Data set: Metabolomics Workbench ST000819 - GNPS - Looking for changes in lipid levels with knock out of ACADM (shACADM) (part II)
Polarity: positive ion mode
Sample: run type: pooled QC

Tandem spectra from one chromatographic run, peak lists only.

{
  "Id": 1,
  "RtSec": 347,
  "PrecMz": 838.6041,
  "peaks": [[184.073,117],[578.523,51],[653.548,109],[697.522,16],[706.536,17],[707.541,84],[780.553,999],[838.596,484]]
}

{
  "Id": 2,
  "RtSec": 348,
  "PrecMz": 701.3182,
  "peaks": [[71.089,11],[119.089,29],[146.986,32],[173.152,35],[184.077,623],[264.277,153],[267.260,66],[290.290,91],[414.324,109],[521.499,92],[550.399,63],[550.435,63],[552.348,63],[560.474,999],[560.499,32],[642.430,68],[642.462,68],[678.492,70],[683.560,368],[684.406,315],[684.463,70],[684.486,228],[684.511,105]]
}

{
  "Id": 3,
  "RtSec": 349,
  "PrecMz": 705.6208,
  "peaks": [[86.098,12],[125.000,28],[184.073,999],[185.076,432],[186.078,203],[687.569,69],[703.322,24]]
}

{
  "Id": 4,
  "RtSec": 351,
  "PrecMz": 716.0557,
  "peaks": [[184.072,286],[185.076,36],[264.269,47],[506.490,13],[518.491,52],[536.502,58],[574.489,26],[575.493,36],[666.481,12],[698.555,154],[703.569,40],[706.535,711],[707.539,999],[708.541,608],[716.048,13]]
}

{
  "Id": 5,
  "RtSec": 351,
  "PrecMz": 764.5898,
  "peaks": [[184.073,145],[577.520,11],[578.522,13],[579.525,72],[623.502,242],[706.536,999]]
}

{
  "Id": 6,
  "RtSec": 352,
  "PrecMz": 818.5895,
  "peaks": [[184.072,48],[337.274,19],[339.289,152],[365.304,153],[367.320,27],[601.517,145],[602.521,999],[629.548,22],[731.542,30],[765.533,11],[783.549,36],[801.549,310]]
}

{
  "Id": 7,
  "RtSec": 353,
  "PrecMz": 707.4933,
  "peaks": [[86.098,27],[125.000,69],[184.073,999],[185.075,483],[468.309,15],[469.310,21],[497.344,14],[524.476,17],[705.275,96]]
}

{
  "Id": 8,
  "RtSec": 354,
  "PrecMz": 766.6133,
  "peaks": [[339.288,13],[577.518,999],[708.545,20],[749.534,102]]
}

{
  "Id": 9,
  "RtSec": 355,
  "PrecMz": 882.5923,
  "peaks": [[184.072,78],[603.535,123],[604.536,199],[605.542,588],[610.536,7],[652.535,21],[782.569,16],[824.571,8],[865.571,179],[879.745,7],[882.597,999]]
}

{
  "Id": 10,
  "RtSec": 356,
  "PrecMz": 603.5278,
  "peaks": [[102.056,22],[387.289,999],[568.303,56],[586.314,369],[603.532,678]]
}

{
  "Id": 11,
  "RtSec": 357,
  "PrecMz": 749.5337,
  "peaks": [[102.057,30],[184.072,692],[185.077,125],[311.263,59],[324.288,54],[492.266,101],[496.359,23],[533.499,125],[577.519,999],[691.538,72],[732.537,286],[747.203,29]]
}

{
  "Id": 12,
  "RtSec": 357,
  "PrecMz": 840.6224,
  "peaks": [[184.072,115],[651.535,31],[653.544,15],[654.543,13],[655.558,78],[755.537,25],[782.568,999],[823.547,11],[840.612,455]]
}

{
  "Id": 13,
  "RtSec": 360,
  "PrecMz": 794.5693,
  "peaks": [[184.073,65],[577.518,140],[578.523,999],[603.533,25],[604.539,41],[605.541,204],[736.570,33],[777.548,222],[794.572,584]]
}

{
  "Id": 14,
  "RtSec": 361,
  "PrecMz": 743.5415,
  "peaks": [[146.982,24],[184.073,227],[185.074,11],[476.312,10],[549.490,44],[560.468,15],[571.471,118],[600.503,23],[601.509,16],[602.511,86],[684.463,19],[695.460,139],[732.555,999],[733.554,43],[734.569,14],[743.547,685]]
}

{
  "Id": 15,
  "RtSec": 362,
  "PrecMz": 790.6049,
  "peaks": [[184.073,136],[603.535,16],[604.538,23],[605.541,117],[649.519,173],[732.552,999]]
}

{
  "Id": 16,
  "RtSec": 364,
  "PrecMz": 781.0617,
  "peaks": [[146.982,211],[184.074,804],[185.078,112],[565.488,161],[565.515,277],[571.485,139],[575.519,183],[576.494,279],[591.533,654],[592.547,212],[597.477,470],[597.507,325],[598.483,503],[623.497,218],[645.475,197],[646.475,148],[721.477,999],[722.458,169],[722.483,432],[722.560,242],[732.553,849],[733.545,484],[733.579,128],[754.518,363],[754.542,497],[755.519,284],[755.543,603],[769.484,135]]
}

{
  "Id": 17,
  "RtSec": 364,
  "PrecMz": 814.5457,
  "peaks": [[184.072,18],[341.311,10],[543.288,8],[598.524,24],[627.536,35],[628.537,50],[629.547,814],[673.515,217],[754.539,32],[756.553,24],[797.553,34],[814.550,999]]
}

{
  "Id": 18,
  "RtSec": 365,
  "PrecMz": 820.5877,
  "peaks": [[184.073,98],[385.275,12],[603.533,138],[604.538,999],[732.551,50],[733.557,411],[762.590,11],[803.560,193],[820.581,579]]
}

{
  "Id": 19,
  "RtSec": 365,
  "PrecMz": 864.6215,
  "peaks": [[184.073,98],[400.284,13],[522.522,77],[540.534,172],[587.541,60],[604.545,11],[653.550,22],[679.564,999],[702.586,11],[723.536,86],[732.553,58],[733.556,312],[806.567,628],[847.575,24]]
}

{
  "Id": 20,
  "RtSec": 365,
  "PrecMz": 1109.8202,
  "peaks": [[184.072,69],[572.469,17],[681.498,9],[695.438,15],[695.471,31],[696.465,9],[717.614,9],[719.584,23],[719.615,7],[720.511,12],[720.554,67],[721.546,41],[721.566,21],[732.550,458],[733.556,238],[733.590,11],[739.589,21],[740.575,19],[743.541,10],[744.034,8],[744.057,12],[746.565,20],[754.537,478],[755.539,202],[758.574,20],[780.560,10],[843.073,13],[1109.814,999]]
}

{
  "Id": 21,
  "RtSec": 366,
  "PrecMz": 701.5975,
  "peaks": [[252.267,24],[253.270,20],[264.268,233],[265.272,201],[282.278,30],[283.282,23],[491.501,26],[502.498,31],[503.502,154],[505.518,29],[520.508,104],[521.512,524],[538.521,16],[539.523,88],[683.563,999]]
}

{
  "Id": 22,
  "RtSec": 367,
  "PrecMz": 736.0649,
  "peaks": [[86.097,24],[146.985,22],[184.072,999],[185.077,241],[186.077,224],[187.080,59],[476.307,33],[549.487,24],[556.506,83],[556.535,24],[571.460,67],[680.494,154],[680.522,40],[695.474,37],[717.591,529],[720.551,89],[721.538,27],[721.563,60],[722.534,34],[722.560,52],[732.556,780],[733.556,79],[733.573,21]]
}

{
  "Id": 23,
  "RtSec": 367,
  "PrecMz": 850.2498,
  "peaks": [[147.065,8],[207.029,9],[221.083,11],[223.062,32],[266.999,33],[281.051,84],[297.082,26],[341.022,80],[355.070,345],[371.102,258],[389.112,8],[415.035,23],[429.086,125],[445.122,157],[463.137,9],[503.099,60],[519.138,19],[577.126,27],[577.509,5],[593.158,11],[651.536,276],[665.555,19],[732.551,9],[733.554,11],[733.583,7],[799.171,15],[815.211,145],[850.247,999]]
}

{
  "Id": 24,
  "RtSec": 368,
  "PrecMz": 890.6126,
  "peaks": [[184.072,22],[613.552,53],[629.549,146],[630.553,999],[705.581,22],[758.576,12],[759.567,70],[832.585,140],[873.580,26]]
}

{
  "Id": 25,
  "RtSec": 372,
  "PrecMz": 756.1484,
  "peaks": [[86.100,31],[125.004,25],[184.073,999],[185.076,40],[186.074,30],[572.471,177],[573.479,133],[696.470,59],[697.441,39],[697.475,176],[732.530,136],[732.563,293],[733.549,140],[734.551,211],[734.565,60],[735.528,110],[747.552,81],[752.587,61],[754.526,163],[754.559,122]]
}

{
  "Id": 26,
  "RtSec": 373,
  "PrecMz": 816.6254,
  "peaks": [[184.073,118],[629.547,66],[630.551,90],[631.555,485],[675.533,100],[758.566,999]]
}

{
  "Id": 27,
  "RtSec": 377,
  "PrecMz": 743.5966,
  "peaks": [[184.073,510],[185.077,63],[313.274,25],[314.276,58],[315.287,23],[316.281,17],[546.517,23],[600.508,217],[601.509,168],[602.512,999],[628.534,20],[708.575,52],[726.529,16],[726.590,24]]
}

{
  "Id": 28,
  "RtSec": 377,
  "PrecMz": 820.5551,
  "peaks": [[184.073,230],[339.291,39],[341.306,24],[365.304,20],[367.319,36],[385.273,16],[603.534,127],[604.539,999],[629.549,20],[630.553,21],[631.559,102],[733.555,37],[747.571,26],[762.587,31],[762.615,13],[784.585,25],[803.563,280],[806.572,11]]
}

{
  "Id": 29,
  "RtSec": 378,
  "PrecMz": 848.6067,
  "peaks": [[184.074,120],[568.327,18],[630.557,40],[631.555,52],[632.562,129],[649.517,61],[733.546,15],[746.573,27],[747.567,124],[748.577,14],[761.581,26],[771.521,16],[790.572,999],[831.582,42],[831.622,15],[848.616,600]]
}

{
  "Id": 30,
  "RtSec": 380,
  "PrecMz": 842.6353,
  "peaks": [[184.073,104],[655.567,16],[656.568,23],[657.574,136],[784.585,999]]
}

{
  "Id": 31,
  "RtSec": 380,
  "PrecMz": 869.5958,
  "peaks": [[184.072,20],[653.550,999],[684.594,10],[786.589,26],[811.605,60],[852.573,161],[869.608,432]]
}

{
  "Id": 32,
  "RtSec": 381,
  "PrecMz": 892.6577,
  "peaks": [[184.073,88],[615.570,176],[632.566,11],[707.587,17],[834.601,999],[875.600,60]]
}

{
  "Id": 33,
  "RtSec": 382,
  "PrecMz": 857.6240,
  "peaks": [[116.142,19],[184.071,107],[219.168,16],[219.178,19],[222.010,48],[275.236,40],[355.324,40],[577.513,42],[580.545,21],[613.566,33],[627.532,402],[629.544,96],[639.554,67],[641.552,963],[655.561,75],[658.564,23],[674.517,168],[674.586,23],[756.482,84],[758.549,60],[774.561,18],[784.504,18],[784.580,999],[785.566,40],[798.505,223],[799.597,19],[840.580,414],[854.800,19]]
}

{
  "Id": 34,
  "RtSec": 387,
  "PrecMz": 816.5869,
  "peaks": [[184.073,105],[629.550,9],[630.555,9],[631.565,377],[675.536,261],[756.550,17],[758.569,45],[816.580,999]]
}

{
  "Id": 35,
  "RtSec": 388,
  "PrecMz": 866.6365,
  "peaks": [[184.072,36],[680.569,11],[681.581,999],[725.546,19],[734.571,34],[735.570,174],[808.587,59]]
}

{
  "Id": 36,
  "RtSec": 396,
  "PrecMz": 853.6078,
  "peaks": [[102.057,58],[130.159,13],[184.072,44],[307.290,9],[341.306,10],[352.317,64],[352.330,30],[387.294,67],[524.348,21],[524.381,33],[525.373,40],[568.296,169],[593.564,13],[619.558,10],[625.502,35],[629.544,20],[637.554,500],[653.540,31],[654.537,23],[654.563,26],[655.548,10],[668.566,18],[766.536,43],[780.034,11],[794.596,22],[795.608,200],[836.578,535],[853.610,999]]
}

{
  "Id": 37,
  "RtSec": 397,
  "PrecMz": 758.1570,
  "peaks": [[124.998,85],[184.073,999],[754.585,25],[756.117,16]]
}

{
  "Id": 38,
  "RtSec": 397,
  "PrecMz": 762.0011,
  "peaks": [[86.098,29],[125.000,77],[166.062,13],[184.073,999],[185.076,310],[497.340,13],[759.146,39]]
}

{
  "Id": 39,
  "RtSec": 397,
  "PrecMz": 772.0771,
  "peaks": [[125.003,10],[146.980,29],[184.073,365],[185.075,26],[504.338,30],[577.520,53],[578.513,34],[599.504,111],[600.504,85],[628.545,12],[630.529,19],[631.548,22],[723.491,153],[724.495,128],[760.584,870],[761.584,999],[762.598,32],[763.583,11],[764.628,13],[772.073,255]]
}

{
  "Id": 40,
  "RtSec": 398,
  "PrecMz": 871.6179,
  "peaks": [[655.565,999],[854.589,173],[871.615,181]]
}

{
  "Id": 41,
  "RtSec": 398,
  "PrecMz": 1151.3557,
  "peaks": [[184.073,54],[599.490,14],[599.514,10],[723.495,59],[748.579,40],[760.578,999],[761.585,36],[782.566,973],[783.571,18],[1151.361,374]]
}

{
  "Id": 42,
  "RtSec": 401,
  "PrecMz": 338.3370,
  "peaks": [[55.060,115],[57.075,117],[84.082,95],[101.067,52],[127.089,175],[135.115,90],[149.132,284],[151.147,191],[163.145,264],[165.166,133],[191.172,214],[251.232,82],[275.192,343],[303.298,585],[321.235,371],[321.306,278],[321.314,278],[321.323,999]]
}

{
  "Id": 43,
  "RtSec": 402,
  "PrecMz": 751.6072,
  "peaks": [[119.086,24],[184.074,38],[203.180,49],[204.182,26],[266.285,24],[269.227,38],[270.230,26],[279.269,29],[280.272,23],[292.300,33],[293.303,24],[361.274,767],[362.278,820],[364.261,389],[365.265,297],[387.290,703],[388.293,919],[390.277,595],[391.281,528],[465.317,27],[484.283,75],[485.285,110],[510.299,46],[511.301,76],[609.523,72],[610.527,999],[733.534,142],[749.138,41]]
}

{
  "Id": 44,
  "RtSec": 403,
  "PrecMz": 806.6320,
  "peaks": [[184.073,352],[577.506,15],[578.519,83],[590.550,23],[607.554,17],[619.568,14],[621.554,11],[621.576,21],[665.545,360],[719.539,72],[748.581,999],[786.592,15],[804.000,14]]
}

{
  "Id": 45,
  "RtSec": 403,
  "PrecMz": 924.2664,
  "peaks": [[207.033,14],[221.081,19],[223.060,17],[266.997,23],[281.052,52],[297.079,25],[341.006,27],[341.024,41],[355.067,210],[371.101,223],[429.087,191],[445.120,148],[463.132,17],[503.102,36],[519.134,33],[577.120,7],[646.589,18],[651.132,20],[707.538,5],[708.595,59],[836.574,6],[837.594,21],[889.191,25],[889.232,138],[907.637,21],[924.262,999]]
}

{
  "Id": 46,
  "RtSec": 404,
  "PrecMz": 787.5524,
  "peaks": [[125.000,68],[184.072,999],[185.075,458],[785.080,145]]
}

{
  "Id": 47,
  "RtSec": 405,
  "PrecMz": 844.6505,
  "peaks": [[184.073,119],[658.583,16],[659.587,103],[703.564,29],[786.599,999]]
}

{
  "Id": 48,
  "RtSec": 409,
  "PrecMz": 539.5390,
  "peaks": [[252.269,70],[253.272,68],[256.264,17],[257.267,15],[264.269,622],[265.272,680],[282.280,104],[283.283,112],[491.500,64],[503.502,206],[521.510,999]]
}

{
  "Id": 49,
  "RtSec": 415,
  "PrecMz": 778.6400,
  "peaks": [[184.073,137],[364.261,14],[365.261,15],[387.287,22],[388.293,30],[389.292,27],[390.276,14],[391.276,16],[392.285,11],[413.306,18],[414.308,37],[415.310,35],[603.533,13],[637.551,253],[720.589,999]]
}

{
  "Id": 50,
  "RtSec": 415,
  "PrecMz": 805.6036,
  "peaks": [[102.055,20],[184.072,107],[185.075,18],[352.320,18],[520.303,51],[589.552,110],[620.561,11],[746.603,72],[747.608,999],[788.573,142]]
}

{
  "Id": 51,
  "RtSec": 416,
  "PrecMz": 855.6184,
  "peaks": [[102.057,22],[184.071,77],[185.076,11],[341.306,21],[352.311,12],[352.327,18],[389.306,20],[570.317,64],[627.532,250],[639.572,146],[670.567,18],[768.545,316],[796.619,71],[797.621,999],[838.590,167]]
}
